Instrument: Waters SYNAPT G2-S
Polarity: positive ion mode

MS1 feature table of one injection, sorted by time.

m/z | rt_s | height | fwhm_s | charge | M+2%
1094.5058 | 481 | 6.6e3 | 16 | 1 | 44
731.3476 | 481 | 6.5e3 | 22 | 1 | -
193.1007 | 481 | 6.2e3 | 22 | - | -
395.1581 | 481 | 6.0e3 | 24 | - | -
144.0566 | 481 | 5.3e3 | 22 | - | -
689.3694 | 481 | 5.1e3 | 16 | 1 | 59
373.1298 | 483 | 3.8e4 | 24 | 1 | 35
262.0279 | 483 | 1.9e4 | 28 | - | -
393.1359 | 483 | 1.7e4 | 83 | - | -
414.1558 | 483 | 9.6e3 | 26 | - | -
331.2255 | 488 | 8.9e3 | 19 | 1 | -
349.2356 | 488 | 8.2e3 | 15 | - | -
389.2281 | 490 | 1.7e4 | 11 | 1 | -
113.9635 | 492 | 1.5e4 | 66 | - | -
131.9740 | 492 | 7.7e3 | 38 | - | -
128.9506 | 494 | 1.5e4 | 49 | - | -
149.0229 | 494 | 8.9e3 | 8 | - | -
245.0780 | 494 | 6.2e3 | 8 | - | -
560.3163 | 494 | 5.7e3 | 10 | - | -
318.2992 | 496 | 6.2e3 | 8 | - | -
130.9662 | 498 | 5.0e3 | 75 | - | -
463.1692 | 502 | 5.1e3 | 88 | - | -
453.1652 | 504 | 7.7e4 | 19 | 1 | 12
403.2437 | 504 | 3.9e4 | 17 | 1 | -
345.2412 | 504 | 1.7e4 | 17 | 1 | -
363.2514 | 504 | 1.7e4 | 19 | 1 | -
460.2674 | 504 | 1.6e4 | 19 | 1 | 8
419.2175 | 504 | 1.1e4 | 17 | 1 | 23
415.2097 | 506 | 1.0e5 | 19 | 1 | 5
437.1914 | 506 | 8.4e4 | 19 | 1 | 5
119.0854 | 506 | 1.5e4 | 21 | - | -
258.2783 | 509 | 3.1e4 | 9 | - | -
371.3251 | 511 | 1.8e4 | 13 | 1 | -
268.2623 | 511 | 1.8e4 | 13 | - | -
409.2798 | 511 | 6.6e3 | 11 | - | -
537.8098 | 511 | 5.7e3 | 6 | - | -
832.5009 | 513 | 1.8e4 | 8 | 1 | -
793.4302 | 513 | 1.7e4 | 10 | 1 | -
837.4562 | 513 | 1.4e4 | 8 | 1 | -
209.1891 | 513 | 1.3e4 | 8 | 1 | -
393.3065 | 513 | 1.3e4 | 13 | 1 | -
876.5269 | 513 | 1.2e4 | 8 | 1 | -
881.4824 | 513 | 9.8e3 | 8 | 1 | -
471.7710 | 513 | 8.7e3 | 8 | 2 | -
493.7842 | 513 | 8.5e3 | 8 | 2 | -
515.7968 | 513 | 7.9e3 | 8 | 2 | -
449.7579 | 513 | 7.6e3 | 8 | 2 | -
452.2360 | 513 | 7.3e3 | 8 | 2 | -
920.5515 | 513 | 7.0e3 | 8 | - | -
430.2235 | 513 | 6.9e3 | 8 | - | -
925.5085 | 513 | 6.9e3 | 8 | - | -
853.4299 | 513 | 6.9e3 | 8 | - | -
474.2486 | 513 | 6.0e3 | 8 | - | -
496.2609 | 513 | 6.0e3 | 8 | - | -
897.4558 | 513 | 5.3e3 | 8 | - | -
771.4477 | 513 | 5.1e3 | 10 | - | -
744.4487 | 515 | 3.0e4 | 8 | 1 | -
749.4042 | 515 | 2.7e4 | 10 | 1 | 11
700.4231 | 515 | 2.6e4 | 8 | 1 | -
705.3788 | 515 | 2.4e4 | 8 | 1 | -
788.4743 | 515 | 2.1e4 | 10 | 1 | -
656.3968 | 515 | 1.5e4 | 8 | 1 | -
661.3528 | 515 | 1.3e4 | 8 | 1 | -
765.3779 | 515 | 1.3e4 | 8 | 1 | -
721.3523 | 515 | 1.1e4 | 10 | 1 | -
612.3710 | 515 | 1.0e4 | 8 | - | -
617.3262 | 515 | 9.5e3 | 8 | - | -
809.4032 | 515 | 9.4e3 | 8 | - | -
727.4215 | 515 | 8.0e3 | 8 | 1 | -
573.3009 | 515 | 7.9e3 | 8 | - | -
683.3960 | 515 | 7.2e3 | 8 | - | -
677.3258 | 515 | 6.9e3 | 10 | - | -
568.3457 | 515 | 6.9e3 | 8 | - | -
529.2744 | 515 | 6.6e3 | 13 | - | -
239.1608 | 515 | 5.6e3 | 8 | - | -
485.2481 | 515 | 4.9e3 | 8 | - | -
371.2175 | 517 | 1.9e4 | 17 | - | -
285.2027 | 517 | 1.8e4 | 6 | - | -
219.1735 | 519 | 3.4e4 | 8 | - | -
329.1733 | 519 | 5.1e3 | 24 | 1 | -
288.2521 | 521 | 2.0e4 | 8 | - | -
337.2333 | 521 | 1.6e4 | 8 | 1 | -
293.2079 | 521 | 1.0e4 | 8 | - | -
310.2338 | 521 | 6.4e3 | 6 | - | -
191.1787 | 521 | 5.3e3 | 16 | - | -
331.2251 | 524 | 1.1e4 | 17 | 1 | -
359.2174 | 524 | 6.1e3 | 28 | - | -
229.0850 | 524 | 5.7e3 | 17 | - | -
253.1397 | 524 | 5.6e3 | 11 | - | -
451.1538 | 524 | 5.4e3 | 62 | 1 | -
381.2600 | 524 | 5.0e3 | 11 | - | -
337.1030 | 526 | 4.1e4 | 9 | - | -
149.0594 | 526 | 8.5e3 | 9 | - | -
387.1916 | 526 | 4.8e3 | 19 | - | -
388.3397 | 528 | 9.3e3 | 9 | - | -
709.4237 | 530 | 1.6e4 | 19 | 1 | -
358.9782 | 530 | 1.1e4 | 9 | - | -
353.1345 | 530 | 1.0e4 | 17 | 1 | -
360.9757 | 530 | 6.8e3 | 9 | - | -
359.2387 | 530 | 6.1e3 | 8 | - | -
651.4198 | 530 | 5.4e3 | 27 | 1 | -
332.3298 | 532 | 1.7e4 | 8 | - | -
337.0732 | 532 | 1.3e4 | 11 | 1 | 21
281.0499 | 532 | 9.0e3 | 11 | - | -
725.3975 | 532 | 6.7e3 | 17 | 1 | -
661.9549 | 532 | 5.0e3 | 43 | 2 | -
284.3299 | 534 | 3.4e4 | 6 | - | -
241.1765 | 537 | 6.3e4 | 6 | - | -
345.2404 | 537 | 6.7e3 | 14 | 1 | -
428.3717 | 539 | 5.2e3 | 8 | - | -
326.3769 | 541 | 1.0e4 | 6 | - | -
200.1999 | 541 | 9.1e3 | 8 | - | -
227.1994 | 541 | 6.0e3 | 17 | - | -
385.2326 | 543 | 1.2e4 | 17 | 1 | -
369.3817 | 543 | 1.0e4 | 12 | - | -
639.9420 | 543 | 7.3e3 | 32 | 2 | -
222.0903 | 543 | 5.9e3 | 8 | - | -
327.0763 | 545 | 9.9e3 | 9 | - | -
299.1992 | 547 | 2.5e5 | 34 | 1 | -
339.1914 | 547 | 1.2e5 | 15 | 1 | -
399.3558 | 547 | 5.8e4 | 9 | 1 | -
296.2934 | 547 | 5.0e4 | 9 | 1 | -
358.9784 | 547 | 4.0e4 | 15 | 1 | 63
215.1421 | 547 | 2.6e4 | 32 | 1 | -
355.1647 | 547 | 1.8e4 | 15 | 1 | -
421.3379 | 547 | 1.6e4 | 9 | - | -
373.1288 | 547 | 1.2e4 | 17 | 1 | 36
416.3712 | 550 | 9.9e3 | 9 | - | -
705.3863 | 550 | 7.4e3 | 51 | - | -
637.4644 | 550 | 5.4e3 | 34 | 1 | -
279.2305 | 550 | 4.7e3 | 15 | - | -
289.1528 | 552 | 3.1e4 | 11 | - | -
430.3870 | 552 | 1.4e4 | 6 | - | -
235.1682 | 552 | 1.3e4 | 15 | 1 | -
267.1708 | 552 | 1.2e4 | 9 | - | -
617.9292 | 552 | 9.6e3 | 27 | 2 | -
211.1097 | 552 | 7.1e3 | 15 | - | -
615.4517 | 552 | 6.8e3 | 30 | 2 | -
98.9839 | 552 | 6.6e3 | 7 | - | -
161.0956 | 554 | 1.3e4 | 8 | - | -
249.1840 | 554 | 9.9e3 | 8 | - | -
284.2933 | 554 | 6.9e3 | 27 | 1 | -
257.2100 | 554 | 6.1e3 | 13 | - | -
620.4064 | 554 | 4.9e3 | 19 | 2 | -
312.3612 | 556 | 1.6e4 | 8 | - | -
689.3982 | 556 | 1.3e4 | 34 | - | -
796.5374 | 556 | 1.2e4 | 10 | - | -
801.4929 | 556 | 9.5e3 | 10 | 1 | -
840.5643 | 556 | 7.1e3 | 8 | - | -
817.4674 | 556 | 5.8e3 | 8 | - | -
845.5187 | 556 | 5.2e3 | 8 | - | -
708.4859 | 558 | 2.7e4 | 10 | 1 | -
713.4412 | 558 | 2.3e4 | 10 | 1 | -
752.5115 | 558 | 1.9e4 | 8 | 1 | -
757.4667 | 558 | 1.6e4 | 8 | 1 | -
729.4147 | 558 | 1.3e4 | 10 | 1 | -
384.3820 | 558 | 1.3e4 | 10 | - | -
301.2127 | 558 | 1.0e4 | 21 | 1 | -
773.4408 | 558 | 9.5e3 | 8 | - | -
589.8410 | 558 | 8.8e3 | 10 | 2 | -
691.4600 | 558 | 8.0e3 | 8 | 1 | -
611.8538 | 558 | 7.5e3 | 8 | 2 | -
587.3636 | 558 | 6.7e3 | 10 | - | -
735.4866 | 558 | 5.7e3 | 10 | - | -
341.2070 | 558 | 5.1e3 | 28 | - | -
609.3771 | 558 | 4.9e3 | 8 | - | -
620.4336 | 560 | 3.8e4 | 10 | 1 | -
664.4594 | 560 | 3.6e4 | 10 | 1 | -
669.4150 | 560 | 2.8e4 | 10 | 1 | -
625.3892 | 560 | 2.7e4 | 10 | 1 | -
641.3632 | 560 | 1.7e4 | 10 | 1 | -
685.3890 | 560 | 1.5e4 | 8 | 1 | 37
603.4068 | 560 | 1.3e4 | 13 | 1 | -
545.8152 | 560 | 1.2e4 | 8 | 2 | -
523.8023 | 560 | 1.1e4 | 8 | 2 | -
647.4334 | 560 | 1.0e4 | 8 | 1 | -
567.8278 | 560 | 9.3e3 | 12 | 2 | -
355.2230 | 560 | 8.9e3 | 12 | - | -
565.3508 | 560 | 7.1e3 | 8 | - | -
1029.5719 | 560 | 6.9e3 | 15 | - | -
705.3723 | 560 | 6.8e3 | 17 | - | -
543.3356 | 560 | 6.8e3 | 6 | - | -
521.3249 | 560 | 6.6e3 | 6 | - | -
548.2925 | 560 | 6.4e3 | 8 | - | -
1024.6143 | 560 | 6.3e3 | 14 | - | -
596.4184 | 560 | 5.7e3 | 28 | 2 | -
628.3932 | 560 | 5.5e3 | 21 | 2 | -
1073.5962 | 560 | 5.2e3 | 12 | - | -
691.4145 | 562 | 1.1e5 | 15 | 1 | 10
576.4081 | 562 | 3.9e4 | 10 | 1 | -
707.3877 | 562 | 3.7e4 | 15 | 1 | 16
365.1344 | 562 | 3.2e4 | 8 | 1 | -
532.3824 | 562 | 3.1e4 | 11 | 1 | -
537.3374 | 562 | 2.9e4 | 11 | 1 | -
581.3633 | 562 | 2.8e4 | 10 | 1 | -
892.5378 | 562 | 1.9e4 | 11 | 1 | -
936.5633 | 562 | 1.7e4 | 8 | 1 | -
597.3372 | 562 | 1.6e4 | 10 | 1 | -
897.4927 | 562 | 1.5e4 | 11 | 1 | -
941.5174 | 562 | 1.4e4 | 8 | 1 | -
